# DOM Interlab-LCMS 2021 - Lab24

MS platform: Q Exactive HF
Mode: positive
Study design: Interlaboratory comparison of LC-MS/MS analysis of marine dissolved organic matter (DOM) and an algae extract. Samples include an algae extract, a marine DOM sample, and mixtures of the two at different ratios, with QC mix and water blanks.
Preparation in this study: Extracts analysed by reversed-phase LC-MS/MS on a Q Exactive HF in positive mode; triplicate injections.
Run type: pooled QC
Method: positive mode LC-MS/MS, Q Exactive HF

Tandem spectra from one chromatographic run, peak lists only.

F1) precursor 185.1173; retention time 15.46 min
m/z (Th)     rel. int.
55.055       32.2
57.070       16.5
69.070       72.8
71.049       19.8
81.070       20.5
83.086       66.7
85.065       14.1
93.070       25.4
95.086       21.1
97.065       28.6
97.101       60.5
107.086      74.6
109.065      15.0
109.101      23.6
111.081      22.2
111.117      13.0
117.980      16.8
121.101      62.7
123.117      20.4
125.060      15.6
125.096      34.0
139.112      58.7
149.096      41.4
149.133      59.0
157.102      12.5
167.107      89.5
167.143      47.4
185.115      100.0

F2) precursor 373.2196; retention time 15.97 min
m/z (Th)     rel. int.
53.951       2.2
73.047       8.7
75.044       2.7
91.057       75.8
92.057       4.5
92.061       5.5
93.054       16.2
97.133       2.1
194.982      2.1
221.252      3.3
268.996      3.3
270.975      4.1
285.010      23.7
286.010      8.6
287.007      61.8
301.059      8.4
303.021      5.2
304.020      2.8
305.018      14.1
355.071      10.5
357.067      60.4
364.840      2.6
373.220      100.0

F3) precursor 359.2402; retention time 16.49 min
m/z (Th)     rel. int.
54.016       2.7
68.038       2.7
70.905       2.7
71.982       2.6
83.017       2.7
91.057       12.6
110.882      2.8
150.074      2.8
160.097      6.2
220.773      5.3
286.083      2.9
287.296      4.2
334.831      2.9
341.020      3.8
359.240      100.0

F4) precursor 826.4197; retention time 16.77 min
m/z (Th)     rel. int.
95.086       3.0
121.101      3.8
135.117      3.1
149.133      3.8
150.136      2.9
175.148      3.3
189.164      3.3
190.168      2.5
217.159      3.6
218.162      2.8
358.245      2.6
390.324      2.1
407.330      2.6
408.334      4.4
409.337      3.0
436.329      4.4
437.332      3.1
438.336      2.5
453.336      42.2
454.340      100.0
455.343      72.3
456.346      56.5
457.347      2.2
471.347      3.5
472.351      6.5
473.354      6.6
474.356      4.9
650.387      3.1

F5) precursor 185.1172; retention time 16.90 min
m/z (Th)     rel. int.
55.055       15.8
57.070       15.2
69.070       60.0
71.049       15.0
71.086       14.0
81.070       16.0
83.086       54.5
85.065       16.9
93.070       27.2
95.086       19.4
97.065       27.1
97.101       46.3
107.086      62.4
109.065      15.7
109.101      26.9
111.081      19.7
111.117      12.9
117.980      23.0
121.101      63.3
123.117      22.4
125.060      14.0
125.096      26.1
139.112      60.6
149.096      35.8
149.133      57.7
167.107      78.5
167.143      48.1
185.115      100.0

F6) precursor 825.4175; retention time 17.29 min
m/z (Th)     rel. int.
95.086       5.2
107.086      4.0
121.101      3.0
123.117      3.0
141.018      3.7
149.133      4.9
175.148      4.8
176.151      3.2
177.164      3.8
189.164      6.8
190.167      3.9
217.159      5.9
218.162      4.1
235.169      6.0
236.173      3.6
408.333      3.4
409.338      3.1
435.327      5.2
436.330      5.1
437.331      4.7
439.357      4.1
453.336      81.6
454.340      97.4
455.343      100.0
456.346      3.9
471.347      3.6
472.350      4.3
473.354      3.8

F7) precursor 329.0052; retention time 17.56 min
m/z (Th)     rel. int.
53.032       3.5
71.905       5.4
71.944       4.2
84.981       4.9
98.984       100.0
138.180      4.8
157.961      5.5
158.135      4.1
174.992      19.7
176.990      10.6
212.969      5.5
269.755      4.5
278.890      4.4

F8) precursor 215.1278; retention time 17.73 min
m/z (Th)     rel. int.
55.055       3.1
57.070       4.6
69.070       5.9
71.049       7.1
81.070       4.7
85.065       3.8
89.060       3.4
91.054       3.3
95.049       2.9
95.086       11.7
97.065       10.3
101.060      4.7
109.101      27.9
123.080      18.4
127.030      2.6
127.075      4.3
127.112      100.0
129.055      3.3
133.101      2.8
137.096      2.8
139.075      3.2
147.065      3.8
161.133      3.8
173.117      4.8
179.143      2.8
180.068      3.2
197.117      2.6
215.126      54.0

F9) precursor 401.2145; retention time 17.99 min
m/z (Th)     rel. int.
150.068      2.2
164.124      2.5
205.121      2.1
213.998      2.1
297.167      3.8
304.166      10.9
355.209      12.8
370.842      2.2
375.866      2.2
401.215      100.0

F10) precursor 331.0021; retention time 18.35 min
m/z (Th)     rel. int.
98.984       100.0
100.989      2.5
108.045      2.5
116.995      6.2
174.992      11.3
176.989      24.5
252.997      5.6
254.995      3.4
304.171      2.0

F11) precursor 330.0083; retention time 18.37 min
m/z (Th)     rel. int.
53.981       2.1
70.904       2.5
78.955       2.4
98.984       100.0
99.988       2.8
116.995      7.8
118.131      2.2
136.981      2.5
149.072      2.3
174.992      15.5
175.996      10.3
176.989      6.1
177.993      2.3
206.082      2.5
220.824      4.3
254.001      4.5
304.168      3.4

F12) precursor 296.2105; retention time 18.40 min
m/z (Th)     rel. int.
123.117      2.5
137.060      83.1
138.063      100.0
139.065      41.3
158.154      2.3
170.155      2.1
172.161      2.1
296.211      2.4

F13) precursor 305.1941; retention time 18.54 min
m/z (Th)     rel. int.
52.908       7.2
63.951       8.1
65.071       7.0
70.974       7.2
73.940       7.0
79.904       6.5
81.901       7.6
115.999      7.1
137.060      100.0
138.063      55.9
191.112      7.5
221.909      10.4
287.867      8.2

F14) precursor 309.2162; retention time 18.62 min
m/z (Th)     rel. int.
59.049       3.4
137.060      64.7
138.063      100.0
139.064      59.9
140.067      47.8
170.154      3.0
182.154      3.1
183.157      4.3
184.160      4.7
196.149      2.3
216.092      9.6
271.940      2.4
304.173      7.1
309.215      7.3

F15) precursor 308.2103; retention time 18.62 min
m/z (Th)     rel. int.
137.060      81.5
138.063      100.0
139.064      37.9
171.157      2.9
182.154      4.1
183.157      3.9
184.160      3.7
216.248      4.0
304.175      2.4
308.212      3.9

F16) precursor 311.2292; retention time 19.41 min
m/z (Th)     rel. int.
137.060      57.3
138.063      100.0
139.064      64.6
140.067      51.3
173.173      2.4
185.173      5.1
186.176      3.8
187.178      3.7
217.019      5.2
217.030      2.4
304.171      3.1
311.232      2.9

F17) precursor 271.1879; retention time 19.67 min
m/z (Th)     rel. int.
51.058       2.5
57.070       2.9
67.890       3.0
78.960       2.6
85.101       3.7
103.075      4.9
140.929      3.1
166.097      3.2
219.126      3.7
219.137      8.0
221.987      3.5
229.216      5.7
271.188      100.0

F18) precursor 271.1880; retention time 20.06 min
m/z (Th)     rel. int.
69.070       2.5
81.070       3.6
117.091      3.3
209.023      2.9
219.068      7.7
229.216      3.6
248.251      3.3
271.188      100.0

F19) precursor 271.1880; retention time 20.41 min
m/z (Th)     rel. int.
51.979       2.7
160.134      3.0
216.786      9.0
229.217      3.8
248.311      2.9
271.188      100.0

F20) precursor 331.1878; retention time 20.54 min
m/z (Th)     rel. int.
55.905       17.0
98.984       87.0
108.044      54.2
149.872      20.5
176.989      31.3
198.252      19.0
221.249      21.9
221.261      32.4
242.222      23.1
291.679      19.4
331.188      100.0

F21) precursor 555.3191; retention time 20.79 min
m/z (Th)     rel. int.
65.071       6.0
88.026       4.8
114.989      5.7
180.130      5.6
217.763      16.1
217.775      11.3
244.802      7.0
289.154      100.0
296.022      6.5
304.162      8.2
329.969      6.7
495.295      8.0
555.314      24.3

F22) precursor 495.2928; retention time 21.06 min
m/z (Th)     rel. int.
60.030       5.5
88.091       4.9
115.085      6.1
221.787      11.3
228.737      5.8
304.172      5.6
315.335      5.8
435.272      33.0
474.500      5.7
486.662      5.8
495.293      100.0

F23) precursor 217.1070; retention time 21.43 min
m/z (Th)     rel. int.
55.055       1.7
57.070       1.4
69.070       10.3
71.085       1.2
73.065       1.1
83.049       2.4
83.086       1.2
89.060       6.4
97.101       1.4
101.060      4.0
107.085      1.5
111.044      12.8
111.117      16.8
121.101      1.3
125.096      3.2
129.054      5.6
129.070      1.4
129.127      2.4
139.111      1.4
152.151      1.2
153.091      1.8
155.070      29.0
167.870      1.1
173.081      35.5
199.097      3.8
203.128      4.6
211.086      1.1
217.105      100.0

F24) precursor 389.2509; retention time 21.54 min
m/z (Th)     rel. int.
54.007       3.2
157.808      4.2
191.995      4.7
225.043      4.3
240.265      4.2
282.047      4.5
300.098      3.9
304.169      13.2
337.329      3.8
389.251      100.0

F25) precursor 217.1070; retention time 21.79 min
m/z (Th)     rel. int.
53.998       0.9
55.055       1.5
63.032       0.9
69.070       8.3
83.049       1.1
83.085       1.3
89.060       4.0
97.101       2.5
101.060      2.2
107.085      1.1
111.044      9.2
111.117      13.0
121.130      0.9
125.096      4.2
129.055      4.2
129.127      1.9
139.112      1.0
155.070      22.1
173.081      24.8
199.096      3.1
199.148      1.6
203.128      4.0
217.105      100.0

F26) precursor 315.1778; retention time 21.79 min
m/z (Th)     rel. int.
64.942       3.2
129.824      4.4
179.150      3.9
218.957      10.6
249.914      4.4
255.157      4.1
304.168      6.0
315.178      100.0

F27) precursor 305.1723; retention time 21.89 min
m/z (Th)     rel. int.
72.053       5.1
82.934       5.2
85.949       4.8
132.898      5.1
171.099      16.5
178.805      5.8
185.116      8.7
195.938      5.3
205.163      5.2
227.066      5.1
305.173      100.0

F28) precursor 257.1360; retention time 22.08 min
m/z (Th)     rel. int.
97.101       2.8
97.121       2.4
156.011      4.6
157.015      7.4
184.876      3.1
221.248      2.5
254.872      3.0
257.136      100.0

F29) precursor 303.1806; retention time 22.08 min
m/z (Th)     rel. int.
121.015      1.9
153.003      4.9
155.019      12.9
171.014      81.9
216.065      3.6
219.087      4.0
221.103      22.6
237.097      60.5
285.170      6.3
303.181      100.0

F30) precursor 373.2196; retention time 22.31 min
m/z (Th)     rel. int.
60.941       4.1
91.057       25.1
95.871       4.7
158.074      5.3
165.839      5.5
185.115      5.6
196.127      5.0
285.011      6.7
287.008      14.3
304.171      9.5
355.284      10.4
355.375      4.8
357.067      25.7
371.307      5.4
373.220      100.0

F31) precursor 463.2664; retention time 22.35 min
m/z (Th)     rel. int.
89.978       5.1
185.115      100.0
195.049      4.9
216.869      9.2
216.880      19.3
295.220      6.5
301.141      14.6
304.165      8.8
338.896      5.7

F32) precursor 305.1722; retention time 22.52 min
m/z (Th)     rel. int.
72.919       4.4
84.106       3.6
157.084      6.4
171.099      16.2
185.115      9.7
240.280      4.5
271.713      4.4
305.173      100.0

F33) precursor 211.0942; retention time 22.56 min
m/z (Th)     rel. int.
65.886       5.6
74.098       5.2
81.070       7.1
105.034      12.0
107.998      6.7
109.101      13.6
131.892      6.9
182.187      6.7
211.095      100.0

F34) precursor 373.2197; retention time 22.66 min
m/z (Th)     rel. int.
89.917       3.7
91.057       17.7
157.084      5.6
220.998      6.3
278.085      3.9
285.010      7.1
287.008      8.9
357.068      7.3
365.134      4.5
373.220      100.0

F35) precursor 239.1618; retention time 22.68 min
m/z (Th)     rel. int.
95.086       13.0
136.166      12.2
146.110      11.0
189.962      12.4
190.033      11.3
214.978      66.4
239.162      100.0

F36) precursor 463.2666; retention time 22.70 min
m/z (Th)     rel. int.
51.942       7.3
65.021       8.0
106.086      7.5
144.084      8.3
185.115      100.0
216.872      36.8
244.750      8.0
258.962      8.6
304.173      16.7

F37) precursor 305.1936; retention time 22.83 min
m/z (Th)     rel. int.
58.053       15.0
110.140      16.6
118.087      18.4
157.084      39.7
171.099      100.0
182.794      18.4
185.115      50.1
215.178      61.9
215.191      40.5
285.306      20.8

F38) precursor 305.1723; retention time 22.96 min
m/z (Th)     rel. int.
85.958       3.3
157.083      6.3
171.099      17.0
185.115      10.6
199.178      3.3
221.273      4.7
228.079      3.4
305.173      100.0

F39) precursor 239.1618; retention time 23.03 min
m/z (Th)     rel. int.
63.883       7.6
78.988       9.7
171.099      15.5
216.185      52.5
239.162      100.0

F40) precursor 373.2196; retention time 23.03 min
m/z (Th)     rel. int.
91.057       11.9
167.188      5.1
219.846      11.8
287.008      9.1
357.067      8.9
373.220      100.0

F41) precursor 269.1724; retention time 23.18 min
m/z (Th)     rel. int.
61.977       6.1
66.907       5.4
67.051       5.6
108.927      5.9
169.047      12.0
192.854      5.7
218.037      17.2
238.918      5.9
269.173      100.0

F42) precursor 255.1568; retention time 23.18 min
m/z (Th)     rel. int.
120.903      6.2
213.847      6.5
255.157      100.0

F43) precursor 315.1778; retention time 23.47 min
m/z (Th)     rel. int.
61.972       2.9
66.080       2.5
127.171      3.4
190.899      3.0
210.951      3.4
217.083      10.3
238.793      2.7
304.175      5.3
315.178      100.0

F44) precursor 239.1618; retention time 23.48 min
m/z (Th)     rel. int.
72.932       15.1
149.939      24.3
156.900      16.7
171.099      22.6
186.238      18.4
194.150      17.2
196.077      19.3
239.162      100.0

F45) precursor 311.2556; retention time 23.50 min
m/z (Th)     rel. int.
53.998       2.4
56.950       2.4
168.053      3.5
311.256      100.0

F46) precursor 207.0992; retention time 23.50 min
m/z (Th)     rel. int.
54.006       4.4
59.049       9.5
73.065       8.1
89.060       7.8
140.161      5.8
165.113      15.8
207.100      100.0

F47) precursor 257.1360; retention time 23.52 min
m/z (Th)     rel. int.
53.928       2.6
61.918       2.3
62.022       2.7
75.905       2.3
126.093      2.5
145.892      2.3
157.015      3.6
195.167      2.6
200.237      3.0
218.855      2.5
257.136      100.0

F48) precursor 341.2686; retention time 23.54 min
m/z (Th)     rel. int.
55.055       5.9
55.891       4.9
57.070       7.4
67.054       6.8
69.070       14.8
71.086       5.3
81.070       15.1
83.086       29.5
91.054       7.7
95.086       19.3
97.101       21.2
109.101      10.8
111.117      14.7
111.121      4.9
123.117      8.7
133.102      6.7
137.096      8.2
137.132      6.9
147.117      10.9
158.967      4.8
161.133      7.4
175.148      11.4
203.214      4.8
219.121      4.6
245.227      16.6
263.238      9.9
341.267      100.0

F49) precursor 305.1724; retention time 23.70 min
m/z (Th)     rel. int.
54.063       3.1
78.079       3.2
88.983       3.9
105.001      4.1
112.120      3.5
171.099      11.6
305.173      100.0

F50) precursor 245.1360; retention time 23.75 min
m/z (Th)     rel. int.
61.040       5.0
63.989       4.6
69.895       4.3
71.938       4.7
75.063       4.8
105.911      5.0
115.039      6.0
245.136      100.0

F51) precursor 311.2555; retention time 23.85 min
m/z (Th)     rel. int.
134.855      6.5
173.994      7.2
248.094      7.5
304.175      20.0
311.256      100.0
